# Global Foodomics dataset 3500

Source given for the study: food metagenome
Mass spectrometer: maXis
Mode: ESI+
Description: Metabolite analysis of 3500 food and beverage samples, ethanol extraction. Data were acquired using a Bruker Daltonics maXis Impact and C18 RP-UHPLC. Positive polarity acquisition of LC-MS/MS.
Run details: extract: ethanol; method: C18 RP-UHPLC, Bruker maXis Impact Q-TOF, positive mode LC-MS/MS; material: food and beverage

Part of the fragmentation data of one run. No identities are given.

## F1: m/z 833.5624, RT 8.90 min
833.561 / 100; 831.526 / 1; 830.528 / 2; 829.521 / 1; 747.492 / 2; 690.653 / 1; 647.598 / 1; 577.508 / 1; 576.498 / 1; 575.506 / 2; 311.283 / 1; 310.283 / 3; 309.278 / 2; 184.071 / 2

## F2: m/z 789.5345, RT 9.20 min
787.607 / 4; 786.600 / 6; 606.555 / 17; 605.552 / 42; 185.074 / 7; 184.072 / 100

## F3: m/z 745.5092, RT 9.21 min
606.547 / 3; 605.547 / 18; 604.539 / 27; 603.535 / 100; 339.288 / 6; 308.293 / 5; 265.253 / 6; 184.072 / 39

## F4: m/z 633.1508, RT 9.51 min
633.151 / 100; 431.084 / 2; 374.097 / 3; 373.104 / 3; 372.104 / 1; 361.027 / 5; 360.027 / 4; 359.029 / 2; 358.068 / 5; 357.069 / 16; 356.072 / 8; 355.071 / 7; 302.059 / 3; 301.057 / 7; 300.061 / 6; 299.060 / 8; 287.006 / 4; 286.016 / 3; 285.011 / 4; 283.046 / 2; 268.990 / 2; 227.039 / 2; 226.046 / 3; 225.053 / 5; 224.064 / 3; 223.062 / 7; 149.044 / 3; 73.047 / 2

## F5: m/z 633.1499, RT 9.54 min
633.149 / 100; 431.097 / 3; 373.103 / 6; 361.030 / 5; 360.031 / 4; 359.060 / 4; 359.025 / 3; 358.065 / 5; 357.065 / 15; 356.069 / 9; 355.069 / 7; 302.060 / 3; 301.051 / 6; 300.066 / 5; 299.063 / 5; 287.008 / 6; 286.006 / 3; 285.005 / 3; 225.054 / 5; 224.064 / 4; 223.061 / 7

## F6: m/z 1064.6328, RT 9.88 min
1064.628 / 6; 819.537 / 7; 818.537 / 17; 601.516 / 11; 600.506 / 41; 599.504 / 100; 466.129 / 10; 448.120 / 7; 430.110 / 3; 268.058 / 3; 263.241 / 3; 250.047 / 5; 220.036 / 13; 152.070 / 7

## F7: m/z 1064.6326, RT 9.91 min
1064.634 / 8; 1028.605 / 4; 819.538 / 8; 818.532 / 15; 601.514 / 11; 600.507 / 48; 599.503 / 100; 466.129 / 9; 263.237 / 5; 250.047 / 4; 220.037 / 14; 152.070 / 5

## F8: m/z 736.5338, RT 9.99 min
736.536 / 95; 734.567 / 9; 593.545 / 5; 592.527 / 4; 184.072 / 100

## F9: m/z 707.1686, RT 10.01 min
707.170 / 100; 447.111 / 2; 431.085 / 4; 373.100 / 4; 372.102 / 2; 361.029 / 7; 360.033 / 4; 359.027 / 5; 358.070 / 4; 357.067 / 15; 356.069 / 10; 355.073 / 10; 301.064 / 4; 300.061 / 5; 299.061 / 8; 287.005 / 3; 286.012 / 3; 285.005 / 3; 281.049 / 3; 225.056 / 4; 225.045 / 4; 224.065 / 3; 223.062 / 6; 184.071 / 7; 168.053 / 2; 149.041 / 2

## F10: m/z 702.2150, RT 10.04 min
604.536 / 10; 603.539 / 13; 431.086 / 7; 430.084 / 9; 429.090 / 30; 373.096 / 8; 372.103 / 9; 371.100 / 28; 361.024 / 13; 360.027 / 15; 359.029 / 40; 358.068 / 8; 357.066 / 29; 356.071 / 24; 355.069 / 100; 341.014 / 10; 301.056 / 10; 300.062 / 21; 299.061 / 38; 297.081 / 12; 285.008 / 35; 281.053 / 10; 266.998 / 8; 225.043 / 21; 223.063 / 34; 167.053 / 8; 149.045 / 9; 73.048 / 8

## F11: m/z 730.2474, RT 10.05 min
728.472 / 8; 727.969 / 15; 727.469 / 11; 591.530 / 8; 185.074 / 6; 184.072 / 100

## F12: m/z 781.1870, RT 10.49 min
781.189 / 100; 447.125 / 2; 431.085 / 4; 430.090 / 2; 429.087 / 2; 374.095 / 2; 373.096 / 5; 372.108 / 2; 371.102 / 6; 362.025 / 3; 361.026 / 6; 360.031 / 5; 359.028 / 5; 358.071 / 4; 357.070 / 15; 356.070 / 14; 355.070 / 13; 341.014 / 2; 301.056 / 5; 300.062 / 7; 299.060 / 6; 297.083 / 3; 285.009 / 4; 281.049 / 2; 225.043 / 4; 224.066 / 3; 223.062 / 6; 184.072 / 25

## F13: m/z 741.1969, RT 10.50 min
603.543 / 9; 503.111 / 5; 430.091 / 6; 429.091 / 13; 417.035 / 9; 416.040 / 10; 415.035 / 22; 361.029 / 16; 360.026 / 15; 359.031 / 51; 356.070 / 10; 355.066 / 12; 346.969 / 6; 344.974 / 20; 341.016 / 12; 301.057 / 17; 300.060 / 26; 299.062 / 100; 285.008 / 15; 281.051 / 19; 239.093 / 33; 226.042 / 8; 225.041 / 23; 221.082 / 9; 167.054 / 25; 150.046 / 5; 149.044 / 24; 147.065 / 15

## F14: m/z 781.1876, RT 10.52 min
781.188 / 100; 446.133 / 4; 431.092 / 7; 429.088 / 6; 373.102 / 4; 372.099 / 7; 361.029 / 7; 360.032 / 5; 359.028 / 16; 358.065 / 6; 357.065 / 19; 356.074 / 16; 355.070 / 17; 300.065 / 10; 299.064 / 14; 287.010 / 6; 286.011 / 5; 285.009 / 6; 225.042 / 7; 223.063 / 18; 185.074 / 5; 184.072 / 90; 167.056 / 7

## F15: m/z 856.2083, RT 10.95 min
856.210 / 100; 432.092 / 9; 431.090 / 12; 430.089 / 8; 373.104 / 10; 372.105 / 14; 362.029 / 15; 361.027 / 17; 360.026 / 12; 359.025 / 12; 358.067 / 11; 357.069 / 51; 356.069 / 22; 355.069 / 42; 301.062 / 16; 299.060 / 25; 224.052 / 9; 223.063 / 23

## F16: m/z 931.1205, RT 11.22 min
931.119 / 100; 649.405 / 4; 604.538 / 9; 603.535 / 16; 591.370 / 4; 577.516 / 7

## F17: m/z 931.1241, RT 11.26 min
931.117 / 100; 929.131 / 6; 927.795 / 7; 604.531 / 12; 603.535 / 30; 577.516 / 10; 87.046 / 6

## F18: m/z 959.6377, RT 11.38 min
959.641 / 100; 881.580 / 4; 707.454 / 4; 604.535 / 16; 603.534 / 24; 591.367 / 6; 309.265 / 5; 87.046 / 6

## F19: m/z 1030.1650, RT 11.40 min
1030.164 / 100; 942.606 / 6; 309.280 / 22

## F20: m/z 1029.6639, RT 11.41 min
1029.661 / 100; 942.605 / 5; 942.115 / 15; 941.624 / 5; 310.279 / 5; 309.278 / 16

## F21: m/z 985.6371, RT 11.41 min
985.638 / 100; 309.279 / 16

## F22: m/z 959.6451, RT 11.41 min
959.642 / 100; 957.169 / 4; 605.534 / 4; 604.549 / 6; 603.530 / 15; 591.373 / 5; 309.279 / 10

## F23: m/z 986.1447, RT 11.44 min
986.141 / 100; 907.081 / 3; 906.583 / 3; 310.282 / 6; 309.276 / 19; 87.044 / 3

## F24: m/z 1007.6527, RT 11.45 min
1007.649 / 100; 929.111 / 5; 920.593 / 6; 920.106 / 8; 919.605 / 7; 309.278 / 13

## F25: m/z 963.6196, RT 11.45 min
963.624 / 100; 961.647 / 7; 961.154 / 30; 960.643 / 48; 960.149 / 63; 959.635 / 33; 908.785 / 5; 907.760 / 7; 310.283 / 4; 309.278 / 14

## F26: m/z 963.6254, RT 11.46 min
963.624 / 100; 961.648 / 11; 961.146 / 22; 960.642 / 44; 960.142 / 51; 959.643 / 40; 908.783 / 7; 907.782 / 13; 310.287 / 4; 309.279 / 22

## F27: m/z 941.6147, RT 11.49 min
941.610 / 100; 882.767 / 4; 881.753 / 5; 604.536 / 7; 603.537 / 13; 577.514 / 7; 310.276 / 5; 309.277 / 18

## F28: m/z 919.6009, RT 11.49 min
919.595 / 100; 917.716 / 4; 604.553 / 4; 603.534 / 5; 310.280 / 5; 309.278 / 19

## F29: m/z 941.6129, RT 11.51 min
941.611 / 100; 938.711 / 3; 604.539 / 6; 603.541 / 14; 578.529 / 5; 577.533 / 5; 310.284 / 5; 309.279 / 12

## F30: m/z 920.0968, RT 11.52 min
920.099 / 100; 855.740 / 3; 604.531 / 3; 603.535 / 6; 577.518 / 3; 309.277 / 20

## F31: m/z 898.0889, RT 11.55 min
898.089 / 100; 310.283 / 6; 309.278 / 10

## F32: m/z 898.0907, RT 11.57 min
898.087 / 100; 895.744 / 6; 603.535 / 6; 309.278 / 8

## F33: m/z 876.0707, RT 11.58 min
876.074 / 100; 873.077 / 8; 872.611 / 7; 309.278 / 11

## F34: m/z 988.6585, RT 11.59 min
988.659 / 100; 986.644 / 8; 986.135 / 11; 985.646 / 7; 200.119 / 5

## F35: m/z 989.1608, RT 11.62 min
989.160 / 100; 986.645 / 6

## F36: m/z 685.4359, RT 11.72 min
685.435 / 100

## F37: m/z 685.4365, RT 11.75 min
685.436 / 100; 685.279 / 1

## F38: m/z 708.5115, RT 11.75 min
665.459 / 8; 664.457 / 41; 663.455 / 86; 609.401 / 6; 608.394 / 34; 607.393 / 100; 553.334 / 5; 552.332 / 38; 551.329 / 87; 497.278 / 4; 496.270 / 20; 495.266 / 68; 439.203 / 9

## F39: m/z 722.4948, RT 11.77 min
686.440 / 28; 685.436 / 100; 664.459 / 8; 663.455 / 13; 608.394 / 9; 607.391 / 20; 552.331 / 6; 551.328 / 20; 496.267 / 5; 495.267 / 15

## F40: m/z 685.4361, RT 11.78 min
685.436 / 100

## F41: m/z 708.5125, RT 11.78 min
665.464 / 9; 664.460 / 39; 663.454 / 88; 609.399 / 10; 608.394 / 41; 607.390 / 100; 553.335 / 7; 552.332 / 40; 551.328 / 94; 497.278 / 3; 496.270 / 22; 495.267 / 81; 440.208 / 4; 439.203 / 12

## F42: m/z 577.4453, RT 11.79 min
577.445 / 100; 575.411 / 8; 489.406 / 6; 467.407 / 12; 383.317 / 5; 327.246 / 7; 321.199 / 7; 299.222 / 15; 155.141 / 7

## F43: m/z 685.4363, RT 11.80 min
685.436 / 100

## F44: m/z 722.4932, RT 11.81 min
686.441 / 28; 685.437 / 100; 664.458 / 9; 663.455 / 15; 608.399 / 7; 607.393 / 20; 552.331 / 5; 551.328 / 18; 496.268 / 5; 495.268 / 13

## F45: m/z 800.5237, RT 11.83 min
800.526 / 100; 310.277 / 5; 309.280 / 16

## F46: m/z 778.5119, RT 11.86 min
778.513 / 100; 309.277 / 8

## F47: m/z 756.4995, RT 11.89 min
756.498 / 100; 310.285 / 6; 309.280 / 10

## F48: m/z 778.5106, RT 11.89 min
778.514 / 100; 309.278 / 23

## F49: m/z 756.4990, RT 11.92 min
756.501 / 100; 386.798 / 3; 309.279 / 13

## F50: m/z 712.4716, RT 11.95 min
712.472 / 100; 309.283 / 5

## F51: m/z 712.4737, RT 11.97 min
712.476 / 100; 496.269 / 2; 309.279 / 9
